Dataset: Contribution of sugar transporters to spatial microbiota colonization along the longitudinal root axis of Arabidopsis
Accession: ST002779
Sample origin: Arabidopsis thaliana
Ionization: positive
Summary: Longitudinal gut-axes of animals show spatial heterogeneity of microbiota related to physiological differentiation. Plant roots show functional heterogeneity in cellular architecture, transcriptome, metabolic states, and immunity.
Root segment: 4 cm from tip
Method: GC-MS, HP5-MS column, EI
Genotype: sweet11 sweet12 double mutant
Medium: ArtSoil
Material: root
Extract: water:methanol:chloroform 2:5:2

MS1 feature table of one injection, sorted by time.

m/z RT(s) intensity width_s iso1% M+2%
201.1 667 7.0e3 2 18 9
132.0 667 6.6e3 2 - -
113.1 667 6.5e3 2 16 -
72.1 667 6.2e3 2 - -
173.0 667 6.1e3 2 - -
121.1 667 5.8e3 2 11 20
70.0 667 5.1e3 2 - -
95.0 667 5.0e3 2 - -
71.0 667 4.4e3 2 - -
116.0 667 4.0e3 2 - -
185.0 667 3.2e3 2 - -
137.0 667 3.1e3 2 - -
110.0 667 2.1e3 2 - -
61.0 667 3.1e3 2 - -
67.0 667 2.5e3 2 - -
105.0 667 1.8e3 2 - -
228.1 667 1.7e3 2 - -
93.0 667 2.4e3 2 - -
191.0 668 4.6e3 2 18 -
174.1 669 6.1e3 1 22 15
142.0 669 2.4e3 2 - -
349.1 669 2.6e3 2 - -
268.0 669 2.2e3 2 - -
267.0 669 4.2e3 2 - -
369.1 670 2.1e3 2 31 13
217.0 670 2.7e3 2 - -
205.0 670 1.8e3 2 - -
221.1 671 6.5e3 2 25 19
341.0 671 3.2e3 2 - -
355.0 671 1.9e3 3 - -
517.1 671 1.5e3 2 53 -
114.1 672 2.6e3 2 - -
176.1 674 6.2e3 2 22 15
128.0 674 3.2e3 2 - -
217.1 674 9.5e3 2 - -
221.0 675 2.5e3 2 - -
117.0 675 1.1e4 2 - -
306.1 675 7.6e3 2 31 14
216.1 675 6.9e3 2 - -
189.0 675 4.9e3 2 - -
